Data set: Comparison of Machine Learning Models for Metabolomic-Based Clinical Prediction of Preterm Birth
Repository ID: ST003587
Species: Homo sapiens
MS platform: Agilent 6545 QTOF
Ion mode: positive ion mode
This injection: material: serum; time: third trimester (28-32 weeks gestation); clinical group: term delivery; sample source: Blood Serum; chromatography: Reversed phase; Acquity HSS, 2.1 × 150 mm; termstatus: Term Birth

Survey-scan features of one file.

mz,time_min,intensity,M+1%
125.986,0.76,2.3e4,-
110.008,0.76,1.0e4,13
84.959,0.76,9.6e3,-
101.949,0.76,4.1e3,-
151.035,0.76,2.7e3,16
214.917,0.76,2.7e3,-
147.113,0.78,6.6e3,7
168.077,0.78,4.6e3,7
130.086,0.78,2.3e3,-
140.068,0.78,5.4e3,-
220.934,0.79,2.5e3,-
288.921,0.79,3.3e3,-
189.160,0.80,1.9e3,-
191.077,0.81,3.4e3,-
219.083,0.82,8.8e3,6
197.101,0.82,5.5e3,6
90.976,0.83,2.2e4,-
175.119,0.83,1.1e4,6
294.938,0.83,1.0e4,-
226.952,0.84,1.8e5,1
430.913,0.84,3.4e4,3
158.964,0.84,2.3e4,2
634.875,0.84,1.5e4,6
770.849,0.84,1.1e4,7
242.925,0.84,8.2e3,-
974.810,0.84,2.8e3,13
362.925,0.84,2.7e4,3
498.900,0.84,1.9e4,4
566.887,0.84,1.7e4,5
702.862,0.84,1.4e4,7
838.836,0.84,8.6e3,8
906.823,0.84,4.7e3,-
446.886,0.84,2.0e3,-
296.065,0.85,2.6e4,5
454.202,0.85,2.0e3,-
378.899,0.85,1.9e3,-
537.194,0.85,1.0e5,11
348.079,0.85,5.1e4,5
605.181,0.85,1.4e4,-
416.065,0.85,7.2e3,8
484.053,0.85,4.0e3,-
553.167,0.85,2.4e3,-
556.858,0.86,1.8e3,-
624.845,0.86,1.8e3,-
692.833,0.86,1.6e3,-
420.884,0.87,3.4e3,-
352.896,0.87,3.0e3,-
488.871,0.87,2.3e3,-
216.923,0.88,1.5e4,-
218.919,0.88,3.9e3,-
191.040,0.88,2.5e3,-
232.896,0.88,1.7e3,-
280.092,0.88,3.3e5,6
104.107,0.88,2.5e5,3
537.194,0.88,2.5e4,-
221.018,0.88,3.7e3,-
206.894,0.88,1.8e3,-
184.094,0.89,2.0e4,-
317.157,0.89,2.3e3,-
80.947,0.89,2.9e3,-
258.110,0.90,3.1e5,6
256.820,0.90,2.1e3,-
162.113,0.90,3.8e5,5
114.066,0.91,1.5e5,-
383.114,0.91,1.8e3,-
227.125,0.91,1.3e4,7
136.048,0.93,5.2e4,3
146.118,0.93,1.2e4,7
184.095,0.93,5.2e3,10
140.068,0.93,6.1e4,4
203.053,0.93,4.8e4,-
338.049,0.93,7.7e3,7
215.070,0.94,5.5e4,4
115.036,0.94,3.9e4,2
214.073,0.94,1.0e4,-
237.051,0.95,1.6e3,-
166.084,0.95,4.2e3,-
134.118,0.95,2.0e3,-
170.080,0.95,1.7e3,-
118.123,0.96,4.7e4,4
204.055,0.96,2.1e3,-
132.077,0.96,3.1e4,3
160.133,0.97,1.1e4,8
233.063,0.98,7.2e3,-
199.110,0.98,5.3e3,10
302.131,0.98,3.3e3,10
130.050,0.98,1.7e3,-
202.181,0.99,3.4e5,10
192.160,0.99,1.0e5,6
174.149,0.99,6.2e3,9
203.139,0.99,3.6e3,-
205.047,0.99,2.5e3,-
113.108,0.99,2.4e3,-
208.069,0.99,1.7e3,-
189.074,0.99,3.4e5,4
158.154,0.99,8.0e4,5
144.102,0.99,9.5e3,7
186.087,0.99,7.7e3,7
229.154,0.99,7.0e3,10
147.076,0.99,2.8e3,-
132.101,0.99,2.3e3,-
186.112,0.99,2.2e3,-
120.065,0.99,2.0e3,-
102.091,0.99,2.0e3,-
130.086,1.00,1.0e4,6
169.035,1.00,7.7e3,6
263.109,1.00,2.4e3,-
116.071,1.01,4.6e4,4
173.092,1.02,4.1e3,9
148.097,1.02,3.2e3,-
158.042,1.04,1.9e3,-
150.058,1.05,4.5e3,8
218.102,1.06,2.9e3,10
187.057,1.06,2.4e3,-
127.047,1.07,3.7e3,-
261.022,1.08,2.3e3,-
259.025,1.10,8.6e3,7
191.052,1.10,2.3e3,-
131.929,1.12,1.9e3,-
112.028,1.12,5.0e4,-
112.530,1.13,2.8e3,-
94.504,1.14,2.0e3,-
209.059,1.14,2.0e3,-
103.023,1.15,2.5e3,-
192.979,1.16,2.6e3,-
66.004,1.16,2.1e3,-
113.963,1.16,4.9e3,-
86.517,1.16,2.8e3,-
131.001,1.17,1.9e3,-
269.053,1.17,3.5e3,-
177.007,1.18,1.3e4,5
193.997,1.18,1.9e3,-
140.068,1.19,5.1e3,5
158.962,1.19,1.7e3,-
118.086,1.20,1.5e5,3
72.081,1.20,1.6e4,4
186.087,1.20,1.8e3,-
132.004,1.20,1.7e3,-
174.149,1.21,2.8e3,-
192.159,1.22,3.1e4,7
130.086,1.22,1.4e4,6
148.097,1.22,2.3e3,-
202.180,1.22,4.6e5,10
158.154,1.22,2.1e5,5
182.081,1.22,9.4e4,6
169.035,1.22,7.8e4,4
150.058,1.22,4.2e4,5
130.050,1.22,2.6e4,4
137.045,1.22,2.2e4,6
136.075,1.22,1.8e4,6
294.154,1.22,1.1e4,10
165.054,1.22,1.1e4,8
129.052,1.22,1.0e4,-
187.057,1.22,9.2e3,6
133.031,1.22,8.6e3,5
213.123,1.22,6.5e3,-
276.216,1.22,6.5e3,11
198.074,1.22,5.8e3,8
123.044,1.22,5.7e3,6
280.138,1.22,5.3e3,11
172.066,1.22,3.6e3,-
220.117,1.22,3.6e3,-
119.049,1.22,3.2e3,-
216.159,1.22,3.1e3,-
174.113,1.22,2.8e3,19
262.128,1.22,2.7e3,-
269.087,1.22,2.4e3,18
221.032,1.22,2.3e3,-
147.044,1.22,2.1e3,-
102.091,1.22,1.9e3,-
152.031,1.22,1.9e3,-
208.154,1.22,1.8e3,-
174.991,1.22,1.8e3,-
217.067,1.22,1.7e3,-
121.051,1.23,1.3e5,4
229.154,1.23,3.1e4,8
102.127,1.23,1.3e4,7
291.104,1.23,1.1e4,8
156.138,1.23,9.3e3,9
173.091,1.23,6.0e3,-
263.109,1.23,4.6e3,9
276.143,1.23,3.5e3,12
113.107,1.23,3.0e3,-
241.154,1.23,2.8e3,14
180.101,1.23,2.2e3,-
188.127,1.23,2.2e3,-
154.047,1.23,2.1e3,-
91.054,1.23,1.9e3,-
212.089,1.23,1.7e3,-
215.052,1.23,2.4e3,21
289.088,1.23,2.2e3,15
173.078,1.24,6.4e3,8
132.102,1.25,5.4e5,5
171.063,1.25,1.0e5,-
86.096,1.25,6.3e4,6
245.099,1.25,2.0e4,7
261.094,1.25,4.6e3,16
291.069,1.25,3.5e3,12
231.083,1.25,3.3e3,-
215.015,1.25,1.9e3,-
153.065,1.25,1.8e3,-
157.047,1.25,3.0e3,-
159.028,1.25,1.7e3,-
135.003,1.26,4.8e3,-
175.047,1.27,2.5e3,-
228.083,1.30,2.6e3,-
149.019,1.38,2.9e3,-
86.517,1.41,2.6e3,-
108.042,1.44,4.1e3,-
158.962,1.45,5.2e3,-
193.997,1.46,2.2e3,-
141.958,1.50,7.7e3,5
72.937,1.51,1.9e3,-
182.985,1.52,2.0e3,-
203.008,1.58,1.4e4,5
215.052,1.58,4.5e3,9
185.078,1.58,1.8e3,-
89.507,1.63,7.0e3,-
171.063,1.64,2.7e3,-
116.070,1.64,1.7e3,-
68.993,1.65,4.2e3,-
173.079,1.65,5.8e4,4
213.073,1.66,1.9e3,-
157.083,1.71,3.9e3,-
289.089,1.75,2.9e3,13
149.019,1.76,7.2e3,-
154.047,1.76,5.8e3,5
235.034,1.82,1.8e3,-
245.099,1.86,6.9e3,9
185.079,1.88,2.5e4,5
212.089,1.89,4.3e3,9
140.068,1.94,2.0e4,4
169.047,1.94,1.8e4,5
191.029,1.94,2.4e3,-
147.002,1.95,2.3e3,-
167.031,1.96,5.1e3,-
100.112,2.00,1.0e4,8
199.058,2.02,1.7e3,-
189.102,2.06,1.4e4,10
198.074,2.07,1.9e3,-
231.084,2.12,2.0e3,-
161.018,2.21,2.7e3,-
157.047,2.21,1.7e3,-
158.002,2.22,1.7e3,-
213.073,2.25,2.1e3,-
245.099,2.26,1.3e4,9
143.067,2.27,3.0e3,-
186.112,2.30,9.9e3,8
125.986,2.37,6.0e3,-
132.004,2.37,4.4e3,-
84.959,2.37,3.0e3,-
157.083,2.42,4.1e3,-
187.094,2.43,6.6e3,6
194.079,2.44,9.8e3,8
166.087,2.50,4.1e5,7
107.049,2.50,1.7e3,-
120.081,2.50,2.1e5,6
131.049,2.50,1.9e3,-
103.054,2.51,1.5e4,8
305.146,2.51,1.6e3,-
227.088,2.55,1.7e3,-
189.043,2.59,2.2e3,-
122.058,2.62,2.9e4,-
100.076,2.63,4.1e4,3
213.073,2.64,1.4e4,6
154.084,2.67,7.9e4,4
132.102,2.68,9.3e3,6
192.063,2.71,2.2e3,-
183.063,2.78,7.7e3,6
201.110,2.82,4.2e4,5
201.073,2.86,2.9e3,-
100.076,2.87,2.1e3,-
184.169,2.92,3.9e3,10
217.105,2.94,1.6e5,5
157.084,2.95,4.1e4,4
239.138,2.96,2.5e3,13
61.007,2.96,1.7e3,-
138.052,2.97,1.8e3,-
231.084,2.99,9.7e3,7
187.094,3.00,3.7e3,6
171.063,3.01,2.4e3,-
181.072,3.06,4.1e3,10
168.063,3.06,1.8e3,-
170.118,3.07,3.5e3,-
301.125,3.08,6.2e3,10
201.110,3.12,1.4e5,5
231.170,3.12,1.7e4,9
197.078,3.12,7.8e3,7
157.084,3.14,7.5e4,4
185.042,3.18,4.9e3,-
302.196,3.19,1.4e4,11
376.232,3.19,1.1e4,14
207.110,3.20,2.6e4,6
185.128,3.20,1.7e3,-
223.057,3.21,1.9e3,-
239.138,3.24,2.6e3,17
301.125,3.24,1.8e3,-
187.094,3.26,3.4e4,5
201.073,3.26,1.0e4,6
169.084,3.27,3.5e3,8
140.143,3.27,1.7e3,-
229.068,3.28,1.2e4,7
332.206,3.28,8.4e3,14
258.170,3.30,4.1e3,12
81.521,3.31,1.6e3,-
185.078,3.35,5.6e3,8
207.060,3.36,1.9e3,-
127.075,3.36,1.7e3,-
485.357,3.37,2.9e3,30
243.183,3.37,1.5e4,26
224.089,3.37,1.4e4,8
197.079,3.38,2.2e4,6
223.108,3.39,2.1e3,-
303.141,3.39,4.9e3,9
261.131,3.40,8.0e4,7
135.101,3.42,1.7e3,-
157.084,3.42,2.4e5,4
227.088,3.43,2.8e3,-
183.063,3.44,2.8e3,-
263.136,3.44,2.9e3,13
441.331,3.45,2.9e3,27
221.170,3.45,1.5e4,24
257.099,3.45,2.0e3,-
188.071,3.46,1.9e5,7
275.109,3.46,1.5e4,8
144.081,3.46,3.9e3,13
159.091,3.46,3.7e3,11
132.080,3.46,2.8e3,10
170.060,3.46,1.7e3,-
434.224,3.46,1.7e3,21
205.098,3.47,2.0e5,8
416.214,3.47,1.1e4,17
146.060,3.47,5.3e3,9
118.065,3.47,3.8e3,-
227.082,3.47,2.6e3,-
223.057,3.48,1.7e3,-
219.110,3.49,2.3e3,-
183.099,3.50,2.1e3,-
114.092,3.50,3.5e3,-
231.120,3.52,3.5e3,-
217.097,3.53,2.0e3,13
199.157,3.54,7.9e3,26
144.175,3.55,2.7e4,7
241.104,3.56,2.0e3,-
105.526,3.56,3.1e3,-
175.034,3.57,1.1e4,6
169.017,3.57,4.4e3,8
153.052,3.57,3.0e3,-
113.060,3.57,2.0e3,-
227.089,3.58,3.9e4,6
241.155,3.58,1.3e4,10
151.032,3.58,1.3e4,8
103.089,3.58,3.2e3,-
121.089,3.58,2.4e3,-
251.175,3.58,2.1e3,13
209.078,3.58,1.8e3,-
300.216,3.59,6.7e3,14
201.109,3.60,7.1e3,9
181.083,3.61,4.7e3,-
183.063,3.62,3.9e3,-
199.094,3.63,2.3e3,-
114.092,3.66,7.8e4,4
136.073,3.66,3.9e4,5
277.152,3.69,1.7e4,11
256.190,3.70,4.4e3,16
305.156,3.71,3.8e4,8
195.099,3.71,2.8e3,-
213.109,3.72,4.2e3,-
287.160,3.72,3.8e3,30
231.120,3.72,2.1e3,-
141.091,3.73,1.0e4,8
101.530,3.73,4.1e3,-
123.081,3.73,2.4e3,12
163.073,3.73,1.9e3,-
95.086,3.73,1.9e3,-
227.088,3.74,7.5e3,-
374.204,3.76,4.0e3,17
245.099,3.77,9.2e3,8
261.121,3.77,1.1e4,10
319.135,3.78,1.2e4,10
343.031,3.78,2.5e3,-
225.110,3.79,2.5e3,-
453.244,3.82,4.3e3,49
271.115,3.83,3.6e3,10
196.040,3.83,3.0e3,-
527.282,3.83,1.6e3,-
130.159,3.84,2.6e4,6
179.068,3.84,4.0e3,-
211.094,3.84,5.3e3,9
239.088,3.85,3.0e3,11
101.949,3.85,2.0e3,-
188.070,3.85,1.8e3,15
247.143,3.85,8.8e3,14
269.126,3.85,3.4e3,16
275.145,3.85,3.2e3,11
209.078,3.86,7.6e3,7
259.078,3.86,1.6e3,-
202.180,3.88,2.3e4,8
389.177,3.88,1.8e3,-
212.128,3.90,2.5e3,10
